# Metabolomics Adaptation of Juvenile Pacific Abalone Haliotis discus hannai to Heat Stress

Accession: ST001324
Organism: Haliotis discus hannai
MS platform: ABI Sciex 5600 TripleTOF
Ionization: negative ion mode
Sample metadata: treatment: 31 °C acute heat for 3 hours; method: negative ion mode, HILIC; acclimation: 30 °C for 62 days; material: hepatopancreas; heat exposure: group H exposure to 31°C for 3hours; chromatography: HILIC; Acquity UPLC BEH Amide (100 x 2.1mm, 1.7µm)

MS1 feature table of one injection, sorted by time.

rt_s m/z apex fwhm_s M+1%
102 135.051 3.8e3 16 -
102 343.167 3.5e3 3 -
102 472.945 2.7e3 9 -
102 221.129 2.5e3 22 -
102 319.244 2.4e3 7 -
102 1121.520 2.2e3 4 80
102 165.048 2.0e3 7 -
102 557.247 1.9e3 5 -
102 422.997 1.8e3 10 -
103 304.148 9.1e3 10 -
103 601.242 3.0e3 12 -
103 474.943 1.8e3 7 -
103 183.111 1.8e3 20 -
103 470.950 1.5e3 7 -
103 554.317 1.4e3 18 -
103 126.911 1.4e4 43 -
103 1171.499 9.7e3 4 79
103 607.227 6.3e3 7 43
103 602.248 5.6e3 7 51
103 135.977 4.0e3 36 -
103 364.146 3.5e3 7 -
103 204.007 3.4e3 15 -
103 328.167 2.4e3 7 -
103 298.154 1.9e3 5 -
103 369.195 1.8e3 5 -
103 103.008 1.8e3 6 -
103 452.159 1.6e3 8 -
103 731.220 1.6e3 5 -
104 295.054 1.4e4 12 -
104 252.031 7.2e3 10 19
104 271.220 6.9e3 3 23
104 323.202 3.7e3 12 -
104 119.022 3.5e3 13 -
104 509.225 3.3e3 7 -
104 406.101 3.1e3 12 37
104 274.089 3.0e3 12 -
104 322.092 2.5e3 15 -
104 421.208 2.3e3 4 -
104 470.170 2.2e3 4 -
104 285.043 2.1e3 9 -
104 484.188 1.9e3 11 -
104 432.226 1.6e3 13 -
104 309.038 1.5e3 7 -
105 355.266 1.4e4 8 23
105 145.094 5.9e3 13 -
105 404.114 1.8e3 6 -
106 232.040 6.8e3 9 -
106 379.086 5.4e3 23 27
106 549.278 3.4e3 21 33
106 357.281 2.9e3 10 -
106 492.252 2.1e3 21 -
106 255.102 2.1e3 8 -
106 327.089 2.2e3 12 -
106 617.238 2.2e3 10 52
106 385.278 1.8e3 16 -
106 286.128 1.8e3 9 -
106 264.025 1.8e3 7 -
106 597.268 1.6e3 9 47
106 434.243 1.5e3 15 -
107 267.058 1.2e4 10 17
107 269.205 1.1e4 5 -
107 106.047 7.3e3 9 -
107 305.191 6.9e3 8 27
107 237.124 4.7e3 4 -
107 277.136 4.5e3 4 -
107 292.100 4.4e3 12 -
107 287.180 4.2e3 7 -
107 268.205 4.2e3 4 -
107 307.206 3.5e3 6 21
107 131.041 2.3e3 24 -
107 343.301 2.2e3 8 -
107 275.047 2.1e3 10 -
107 321.187 1.7e3 20 -
107 428.271 1.6e3 12 -
108 234.056 1.6e4 8 13
108 288.142 1.6e4 3 18
108 222.055 1.5e4 10 -
108 191.029 1.3e4 15 -
108 142.058 1.2e4 5 -
108 202.082 1.1e4 6 -
108 282.043 1.0e4 47 -
108 349.219 8.7e3 21 -
108 201.027 7.9e3 10 -
108 89.028 6.9e3 7 -
108 246.056 6.8e3 7 -
108 227.213 6.0e3 8 -
108 382.133 5.9e3 4 -
108 119.056 5.5e3 6 -
108 137.993 5.4e3 7 -
108 328.050 5.2e3 6 -
108 91.044 5.1e3 4 -
108 133.003 4.4e3 3 -
108 284.282 4.4e3 60 -
108 365.215 4.2e3 16 34
108 309.187 4.2e3 30 -
108 232.937 4.2e3 4 -
108 214.155 4.1e3 34 -
108 172.966 4.0e3 10 -
108 151.047 3.9e3 21 -
108 367.231 3.9e3 22 -
108 241.229 3.8e3 21 -
108 256.044 3.4e3 10 -
108 468.306 3.3e3 10 -
108 261.150 3.1e3 5 -
108 609.207 2.8e3 13 -
108 237.005 2.7e3 9 -
108 174.050 2.5e3 7 -
108 221.166 2.5e3 5 -
108 228.173 2.4e3 8 -
108 294.194 2.4e3 54 -
108 258.158 2.3e3 9 -
108 296.057 2.3e3 9 -
108 127.046 2.2e3 6 -
108 363.199 2.2e3 18 -
108 239.001 2.2e3 5 -
108 604.226 2.0e3 13 -
108 257.186 2.0e3 10 -
108 504.285 1.8e3 13 -
109 147.052 1.0e4 8 -
109 137.032 1.0e4 9 -
109 208.075 7.2e3 7 -
109 75.966 6.7e3 34 -
109 200.023 6.4e3 29 -
109 109.034 5.9e3 6 -
109 422.220 5.5e3 7 35
109 108.027 5.2e3 8 -
109 225.018 3.9e3 10 -
109 409.220 3.0e3 5 -
109 199.180 3.0e3 24 -
109 178.063 3.0e3 9 -
109 229.167 2.5e3 21 -
109 77.973 2.1e3 34 -
109 452.355 2.1e3 17 -
109 85.033 2.1e3 13 -
109 71.016 1.9e3 10 -
109 257.189 1.9e3 8 -
109 278.084 1.8e3 13 -
109 91.961 1.6e3 35 -
109 118.035 1.5e3 35 -
109 129.025 1.6e4 16 7
109 195.018 6.4e3 39 -
109 350.254 5.6e3 4 -
109 381.078 4.4e3 9 -
109 207.033 3.9e3 8 -
109 384.130 3.3e3 6 -
109 490.326 2.4e3 5 -
109 93.039 2.4e3 10 -
109 369.076 2.4e3 9 -
109 603.220 2.0e3 7 -
109 215.024 1.9e3 6 -
109 1176.464 1.9e3 3 101
109 497.194 1.8e3 5 -
109 362.144 1.5e3 7 -
109 298.038 1.5e3 13 -
110 250.052 8.7e3 12 15
110 343.097 6.0e3 5 24
110 371.059 5.0e3 11 -
110 376.126 4.6e3 4 -
110 487.170 3.8e3 4 29
110 325.017 2.9e3 10 -
110 279.115 2.9e3 12 -
110 196.074 2.6e3 3 -
110 431.108 2.0e3 5 -
110 606.240 1.9e3 7 -
110 134.901 1.8e3 17 -
110 737.536 1.8e3 8 -
111 182.058 5.8e3 5 -
111 357.100 5.5e3 7 24
111 211.144 4.2e3 10 -
111 528.297 4.0e3 10 -
111 307.119 3.6e3 3 -
111 631.405 3.3e3 10 -
111 266.081 2.0e3 11 -
111 611.222 2.0e3 7 -
111 284.038 1.5e3 8 -
112 169.095 4.5e3 16 -
112 526.287 3.5e3 6 -
112 187.047 2.1e3 7 -
112 177.049 1.2e4 7 -
112 332.097 8.2e3 4 -
112 420.206 6.4e3 5 -
112 531.327 1.9e3 5 -
112 506.314 1.8e3 5 -
112 340.220 1.6e3 18 -
113 407.130 1.6e4 4 24
113 213.124 1.3e4 10 -
113 287.103 1.0e4 4 -
113 152.046 9.5e3 4 13
113 207.098 7.4e3 3 -
113 579.253 3.6e3 6 44
113 380.131 3.5e3 3 -
113 199.046 3.3e3 4 -
113 217.039 2.2e3 16 -
113 294.062 2.2e3 10 -
113 212.070 2.2e3 4 -
113 318.183 2.1e3 6 -
113 261.050 2.0e3 5 -
113 444.194 1.9e3 11 -
113 247.058 1.8e3 10 -
113 540.300 1.6e3 7 -
